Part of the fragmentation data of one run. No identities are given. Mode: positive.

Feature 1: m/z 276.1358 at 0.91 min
strong (>30%): 100.112 276.135
medium (5-30%): 132.056 184.055 186.051 266.033
weak (<5%): 99.882 101.115 103.057 104.029 113.014 130.073 133.061 145.032 148.063 167.028 169.019 171.096 190.050 209.990 210.948 211.119 220.069 229.997 246.100 250.115 255.020 257.135 258.064 259.103 262.102 262.981 264.250 272.912

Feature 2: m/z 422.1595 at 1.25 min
strong (>30%): 210.086 422.165
medium (5-30%): 135.072 164.083 182.057 211.079 212.092 224.929 235.060 244.986 248.050 261.102 340.239 340.984 353.239 380.940 381.946
weak (<5%): 203.113 210.050 325.103 419.851

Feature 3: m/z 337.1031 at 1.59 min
strong (>30%): 337.105
medium (5-30%): 177.961 180.020 219.138 243.133 249.067 258.966 313.046 335.099 335.221
weak (<5%): 217.049

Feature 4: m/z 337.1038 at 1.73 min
strong (>30%): 337.106
medium (5-30%): 173.002 184.988 234.960 243.043 260.935 291.103 314.864 316.891 319.195 335.193
weak (<5%): 267.085 277.179 277.954

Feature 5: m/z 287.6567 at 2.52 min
strong (>30%): 124.076 219.113 256.119
medium (5-30%): 92.052 110.061 125.008 125.079 126.010 126.088 127.023 132.955 136.078 144.078 145.076 146.018 147.074 148.068 149.074 149.093 156.010 159.096 166.089 170.963 174.008 179.067 187.001 193.816 194.128 195.095 217.117 218.110 220.117 239.086 246.134 257.117 280.154

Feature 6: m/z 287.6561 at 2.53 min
strong (>30%): 124.076 156.007 166.085 219.114
medium (5-30%): 92.046 108.044 117.049 119.995 125.008 125.076 127.032 130.069 131.068 138.095 142.081 143.074 145.043 145.083 157.018 157.079 158.006 159.072 166.040 170.064 179.066 195.088 206.097 207.076 218.123 220.106 235.128 238.048 246.117 256.119 256.143 257.129

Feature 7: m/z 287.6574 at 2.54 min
strong (>30%): 124.075 166.087 219.114
medium (5-30%): 83.085 88.019 94.041 125.076 126.090 127.025 145.042 153.036 156.012 156.073 159.093 168.100 179.069 192.105 195.090 217.113 256.092 256.126 257.126 262.151
weak (<5%): 108.045 113.073 120.046 122.064 125.009 128.009 178.087 210.062 217.143 220.111 229.147 262.190 279.110

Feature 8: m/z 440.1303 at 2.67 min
strong (>30%): 181.054 182.062 366.051 440.134
medium (5-30%): 96.083 120.083 123.063 126.105 136.073 139.042 140.036 148.077 154.062 157.005 166.017 176.112 181.028 183.042 183.058 184.060 187.125 200.078 215.024 280.174 283.094 309.101 331.683 354.097 365.105 366.010 367.053 384.068 393.116 405.197 412.232 415.650

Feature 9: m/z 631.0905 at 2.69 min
strong (>30%): 198.032 386.095 388.100 434.065
medium (5-30%): 101.078 127.011 143.011 152.024 154.072 156.083 169.006 171.006 180.078 182.088 187.059 199.038 199.058 200.028 214.069 216.087 229.150 239.093 255.072 328.155 384.091 385.083 387.094 389.096 390.116 392.090 418.047 427.257 436.067 437.058 533.420 583.104

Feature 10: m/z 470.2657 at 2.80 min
strong (>30%): 345.180 470.268
medium (5-30%): 83.085 87.097 110.071 120.078 126.089 148.078 156.077 180.101 194.082 197.103 197.124 198.112 209.103 211.124 213.137 222.187 264.130 270.134 271.140 272.156 285.152 286.159 287.161 298.054 330.163 347.182 350.118 406.208 468.305
weak (<5%): 126.107 127.091 227.153 262.086 334.091

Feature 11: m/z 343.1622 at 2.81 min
strong (>30%): 343.163
medium (5-30%): 85.100 115.075 123.043 163.075 202.210 206.976 216.099 229.073 249.075 254.048 256.132 262.200 271.117 285.227 325.189 341.150

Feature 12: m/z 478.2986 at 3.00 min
strong (>30%): 380.331 381.334 478.301
medium (5-30%): 251.125 382.345 383.352 398.304 398.338 399.346 417.695
weak (<5%): 98.098 112.076 132.049 141.015 185.132 197.135 207.190 208.119 224.028 232.109 246.038 333.895 346.218 360.281 365.300 380.272 400.362 427.086 462.242 476.134 476.328 476.362

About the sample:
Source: Homo sapiens
MS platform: maXis
Study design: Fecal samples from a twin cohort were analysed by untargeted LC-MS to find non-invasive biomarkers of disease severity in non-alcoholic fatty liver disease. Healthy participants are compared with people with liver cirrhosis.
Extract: methanol-water (1:1)
Material: feces
Clinical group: healthy
Method: reverse phase C18, ESI positive, maXis II
Data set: twin study
Tags: fecal, NAFLD, twins
